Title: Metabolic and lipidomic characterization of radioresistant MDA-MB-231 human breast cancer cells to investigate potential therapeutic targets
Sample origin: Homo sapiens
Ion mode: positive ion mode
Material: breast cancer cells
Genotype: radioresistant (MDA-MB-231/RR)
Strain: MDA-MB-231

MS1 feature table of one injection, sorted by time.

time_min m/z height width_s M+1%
1.79 824.9 2.2e4 4 -
1.79 532.3 3.0e4 1 -
1.79 592.0 2.8e4 1 -
1.79 782.7 2.6e4 2 -
1.79 811.4 2.1e4 9 -
1.80 592.2 2.9e4 5 -
1.80 640.4 2.4e4 12 -
1.80 583.0 2.2e4 11 -
1.80 830.9 2.2e4 6 -
1.80 594.1 4.0e4 10 -
1.80 1035.3 3.2e4 1 -
1.80 808.7 2.8e4 6 -
1.80 774.5 2.8e4 4 -
1.80 826.5 2.8e4 3 -
1.80 580.8 2.3e4 5 -
1.80 606.6 2.3e4 4 -
1.80 794.8 2.2e4 4 -
1.80 828.6 2.0e4 4 67
1.80 896.3 3.0e4 8 -
1.80 783.6 2.2e4 9 -
1.80 746.2 2.2e4 2 -
1.80 835.2 2.2e4 8 -
1.80 986.8 2.0e4 3 -
1.80 816.6 4.1e4 9 -
1.80 703.3 2.4e4 3 -
1.80 1044.0 2.3e4 2 -
1.80 825.4 2.3e4 11 -
1.80 747.6 2.3e4 2 -
1.80 1035.1 2.2e4 4 -
1.80 632.4 2.2e4 7 -
1.80 720.5 3.7e4 2 -
1.80 683.9 2.7e4 5 -
1.80 606.8 2.7e4 6 -
1.80 704.5 2.7e4 9 -
1.80 718.4 2.5e4 10 -
1.80 564.2 2.3e4 6 -
1.80 763.4 2.2e4 3 -
1.80 1168.2 2.0e4 1 -
1.80 840.8 2.0e4 1 -
1.81 797.4 2.6e4 10 -
1.81 1037.0 2.5e4 3 -
1.81 671.7 2.3e4 1 -
1.81 811.6 2.3e4 5 -
1.81 587.1 2.1e4 3 -
1.81 566.3 2.0e4 3 -
1.81 1034.0 2.5e4 7 -
1.81 734.1 2.1e4 2 -
1.81 842.7 2.0e4 2 -
1.81 758.4 4.1e4 12 -
1.81 817.3 3.6e4 8 -
1.81 795.6 3.4e4 2 -
1.81 608.3 3.3e4 1 -
1.81 798.8 3.2e4 4 -
1.81 834.6 3.1e4 2 -
1.81 794.3 2.8e4 3 -
1.81 944.1 2.5e4 1 -
1.81 830.3 2.3e4 4 -
1.81 606.1 2.2e4 3 -
1.81 747.3 2.1e4 2 -
1.81 590.4 3.2e4 4 -
1.81 985.6 2.8e4 2 -
1.81 687.1 2.5e4 5 -
1.81 776.3 2.4e4 2 76
1.81 1008.6 2.2e4 3 -
1.81 769.3 2.0e4 3 -
1.81 840.1 2.0e4 3 -
1.81 612.0 3.5e4 14 -
1.81 822.6 2.6e4 4 -
1.81 746.7 2.6e4 4 -
1.81 629.0 2.4e4 9 -
1.81 644.3 2.1e4 1 -
1.81 643.1 2.0e4 4 -
1.82 625.0 3.2e4 7 62
1.82 628.8 2.5e4 6 -
1.82 1040.7 2.1e4 5 -
1.82 686.0 2.1e4 5 -
1.82 1168.4 2.0e4 4 88
1.82 815.2 3.8e4 9 -
1.82 579.6 3.0e4 4 -
1.82 624.4 2.9e4 9 -
1.82 703.6 2.8e4 12 -
1.82 590.5 2.5e4 6 -
1.82 564.2 2.4e4 3 -
1.82 583.1 2.3e4 5 -
1.82 809.4 2.2e4 11 -
1.82 808.2 2.0e4 5 -
1.82 894.3 2.3e4 1 -
1.82 562.7 2.3e4 6 -
1.82 565.2 2.0e4 6 -
1.82 1013.7 4.2e4 3 60
1.82 507.3 3.5e4 2 -
1.82 590.9 2.5e4 12 -
1.82 824.5 2.1e4 7 -
1.82 632.8 2.0e4 4 -
1.82 609.8 4.3e4 9 -
1.82 746.5 3.3e4 8 -
1.82 762.8 3.0e4 7 -
1.82 631.1 2.3e4 6 -
1.83 759.3 4.0e4 9 -
1.83 784.8 3.6e4 10 -
1.83 576.6 3.4e4 5 -
1.83 777.0 2.5e4 3 -
1.83 828.9 2.2e4 5 -
1.83 808.6 2.2e4 2 -
1.83 532.2 4.2e4 6 -
1.83 615.2 2.9e4 4 -
1.83 1034.6 2.3e4 3 -
1.83 772.7 2.2e4 7 -
1.83 790.5 2.7e4 8 -
1.83 896.7 2.6e4 11 54
1.83 580.4 2.4e4 8 -
1.83 531.7 2.1e4 1 -
1.83 632.1 2.1e4 1 -
1.83 817.1 3.7e4 2 -
1.83 615.0 3.0e4 9 -
1.83 985.0 2.7e4 4 -
1.83 773.0 2.3e4 15 -
1.83 835.9 2.0e4 6 -
1.83 592.3 4.0e4 7 -
1.83 608.2 3.2e4 1 -
1.83 734.6 3.2e4 4 -
1.83 810.7 2.5e4 5 -
1.83 598.1 2.1e4 5 -
1.84 578.2 3.2e4 1 -
1.84 768.4 3.0e4 5 -
1.84 784.1 2.7e4 3 -
1.84 748.4 2.3e4 9 -
1.84 617.0 2.2e4 6 -
1.84 1037.3 2.1e4 4 -
1.84 720.0 2.6e4 2 -
1.84 843.1 2.4e4 6 68
1.84 785.0 4.0e4 10 -
1.84 613.2 2.9e4 9 -
1.84 746.5 2.8e4 4 -
1.84 754.6 2.7e4 2 -
1.84 522.5 2.1e4 2 -
1.84 772.2 2.0e4 3 -
1.84 604.9 2.0e4 1 -
1.84 830.7 2.9e4 1 -
1.84 835.1 2.9e4 8 -
1.84 896.4 2.8e4 8 -
1.84 504.6 2.4e4 7 -
1.84 806.5 2.3e4 11 72
1.84 833.4 2.2e4 2 -
1.84 792.5 2.2e4 2 -
1.84 641.9 2.1e4 5 -
1.84 614.8 3.4e4 5 -
1.84 720.7 2.9e4 3 -
1.84 531.9 2.7e4 2 -
1.84 769.5 2.5e4 4 -
1.84 687.8 2.1e4 4 61
1.85 841.0 2.8e4 2 41
1.85 508.6 2.6e4 6 -
1.85 824.8 2.3e4 11 -
1.85 631.0 2.1e4 8 -
1.85 672.2 2.0e4 3 -
1.85 613.4 2.3e4 2 -
1.85 1034.8 2.3e4 1 84
1.85 920.7 2.0e4 2 -
1.85 1169.4 2.0e4 7 -
1.85 532.5 2.5e4 1 -
1.85 706.6 2.5e4 6 -
1.85 792.3 2.2e4 11 -
1.85 624.6 2.2e4 1 -
1.85 533.2 2.2e4 4 -
1.85 775.2 3.2e4 1 -
1.85 782.5 2.9e4 9 -
1.85 827.5 2.4e4 1 74
1.85 806.1 2.3e4 2 -
1.85 597.1 2.1e4 2 -
1.86 844.4 2.6e4 1 -
1.86 704.5 2.5e4 9 -
1.86 813.3 2.2e4 8 -
1.86 957.4 2.1e4 1 -
1.86 484.9 2.4e4 6 -
1.86 825.1 2.3e4 5 -
1.86 639.2 2.3e4 8 -
1.86 744.4 2.3e4 6 -
1.86 834.1 2.8e4 10 -
1.86 734.3 2.2e4 1 -
1.86 624.1 2.0e4 1 -
1.86 834.8 2.0e4 4 -
1.86 584.7 3.1e4 4 -
1.86 613.9 2.3e4 12 -
1.86 522.7 2.3e4 1 -
1.86 685.3 2.1e4 2 -
1.86 814.4 2.1e4 4 -
1.86 532.1 3.6e4 6 46
1.86 762.5 2.9e4 3 -
1.86 985.2 2.9e4 5 -
1.86 798.3 2.6e4 8 -
1.86 659.1 2.4e4 1 -
1.86 842.8 2.2e4 2 -
1.86 829.3 2.2e4 5 -
1.86 809.9 2.0e4 2 -
1.87 832.6 2.7e4 7 -
1.87 746.7 2.5e4 2 -
1.87 1061.0 2.3e4 1 -
1.87 780.5 2.1e4 12 -
1.87 577.6 2.5e4 1 -
